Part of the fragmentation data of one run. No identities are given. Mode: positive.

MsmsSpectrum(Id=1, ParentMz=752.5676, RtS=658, peak_list={84.9265: 83, 131.0865: 86, 133.1049: 98, 163.1509: 107, 167.1357: 80, 184.0761: 999, 185.0779: 328, 270.2403: 75, 282.3190: 74, 294.2865: 72, 307.2974: 128, 308.3043: 89, 361.2756: 559, 362.2799: 137, 363.2913: 298, 392.2946: 123, 424.3141: 76, 578.5272: 98, 606.5728: 118, 608.5701: 79, 613.5573: 84, 749.5924: 72})

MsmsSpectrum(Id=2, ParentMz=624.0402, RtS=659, peak_list={393.9745: 58, 413.9805: 31, 475.9995: 33, 477.9936: 58, 540.0125: 146, 558.0239: 41, 622.0370: 999, 624.0394: 34})

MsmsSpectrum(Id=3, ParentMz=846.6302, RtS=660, peak_list={95.0867: 77, 135.1158: 68, 184.0761: 894, 185.0793: 75, 228.9033: 75, 265.2561: 130, 299.9584: 68, 323.3331: 102, 339.2979: 122, 352.2885: 230, 397.3702: 69, 398.3795: 85, 605.5521: 115, 607.5583: 70, 659.6061: 172, 660.6175: 106, 661.6208: 999, 661.7241: 78, 662.6249: 367, 663.6252: 297, 664.6272: 126, 846.6335: 91})

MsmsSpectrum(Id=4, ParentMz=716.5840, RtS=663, peak_list={107.0887: 43, 135.1192: 85, 184.0788: 915, 252.2756: 257, 253.2807: 66, 254.2537: 37, 264.2757: 999, 265.2787: 229, 272.2619: 47, 282.2873: 207, 283.2909: 59, 339.2998: 55, 506.5057: 83, 507.5103: 60, 518.5042: 258, 519.5071: 127, 520.5209: 70, 536.5161: 198, 537.5186: 92, 577.5263: 54, 698.5733: 62, 699.5756: 46})

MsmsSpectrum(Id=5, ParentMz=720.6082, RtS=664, peak_list={184.0784: 999, 185.0801: 49, 252.2777: 48, 264.2754: 199, 265.2781: 174, 282.2856: 37, 507.5066: 38, 519.5104: 68, 537.5196: 42, 720.6064: 42})

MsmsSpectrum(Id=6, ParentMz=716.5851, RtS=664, peak_list={184.0787: 621, 247.2510: 33, 252.2746: 256, 253.2805: 53, 264.2752: 999, 265.2788: 282, 266.2832: 30, 272.2665: 112, 282.2860: 199, 506.5055: 108, 518.5050: 338, 519.5099: 131, 520.5173: 55, 536.5139: 204, 537.5228: 92, 698.5776: 60, 699.5761: 38, 700.5793: 30})

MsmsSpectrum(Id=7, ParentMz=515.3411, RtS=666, peak_list={112.0842: 55, 121.1038: 52, 184.0770: 67, 188.1325: 55, 197.0427: 64, 215.0594: 54, 245.9985: 51, 248.7717: 58, 248.9755: 63, 255.2023: 51, 291.0847: 239, 292.0932: 52, 327.2463: 68, 347.1482: 595, 348.1509: 151, 403.2130: 999, 404.2165: 344, 405.2221: 63, 417.1561: 52, 459.2744: 266, 460.2830: 131, 515.3462: 100})

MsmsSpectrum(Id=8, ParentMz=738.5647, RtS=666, peak_list={125.0027: 57, 132.1602: 62, 173.0251: 59, 184.0300: 63, 184.0791: 703, 185.0822: 163, 191.1079: 56, 204.0877: 55, 313.2811: 59, 359.2706: 63, 386.7774: 55, 402.2417: 62, 461.3311: 56, 462.2366: 62, 470.2759: 54, 474.1765: 60, 596.4936: 85, 597.4945: 71, 683.5118: 99, 735.5779: 71, 736.5737: 80, 738.5659: 999})

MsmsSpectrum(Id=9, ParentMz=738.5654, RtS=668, peak_list={105.0371: 96, 105.0740: 116, 109.1117: 104, 125.0088: 115, 125.0710: 110, 143.0925: 107, 155.0130: 96, 184.0782: 999, 185.0814: 217, 185.1075: 95, 237.1473: 93, 261.9948: 95, 279.2803: 147, 282.2860: 112, 297.3024: 104, 337.3155: 104, 537.5300: 99, 595.5243: 139, 599.5225: 151, 681.4984: 145, 683.5115: 127, 738.5658: 985})

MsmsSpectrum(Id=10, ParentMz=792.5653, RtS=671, peak_list={109.1021: 65, 121.1027: 49, 135.1156: 35, 184.0739: 352, 185.0769: 66, 247.2409: 31, 265.2510: 92, 267.2680: 74, 339.2885: 89, 341.3057: 61, 342.3070: 34, 352.2855: 98, 353.2867: 47, 354.2995: 36, 604.5416: 32, 605.5498: 999, 606.5541: 550, 607.5565: 135})

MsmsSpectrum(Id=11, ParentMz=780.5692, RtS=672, peak_list={93.0671: 48, 109.0986: 77, 124.9976: 50, 135.1126: 62, 145.0989: 44, 146.9784: 116, 184.0686: 999, 185.0712: 123, 186.0734: 54, 294.3106: 61, 307.2910: 68, 358.3003: 42, 361.2617: 54, 385.2550: 42, 387.2760: 56, 388.3099: 45, 389.2969: 429, 390.2986: 98, 391.3032: 109, 392.2847: 113, 594.4431: 46, 639.5497: 85})

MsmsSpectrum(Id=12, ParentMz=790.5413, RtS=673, peak_list={109.0992: 40, 121.0978: 35, 124.9965: 34, 184.0697: 999, 185.0716: 136, 186.0733: 38, 247.2364: 31, 265.2471: 66, 267.2616: 46, 339.2812: 56, 341.2952: 68, 342.2977: 39, 352.2754: 56, 603.5213: 43, 605.5370: 717, 606.5396: 337, 607.5399: 88, 787.5859: 47})

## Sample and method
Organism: Homo sapiens
Mass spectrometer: maXis
Preparation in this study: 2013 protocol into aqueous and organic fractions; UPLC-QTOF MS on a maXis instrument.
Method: organic extract, maXis
Material: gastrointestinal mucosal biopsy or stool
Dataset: Human dataset
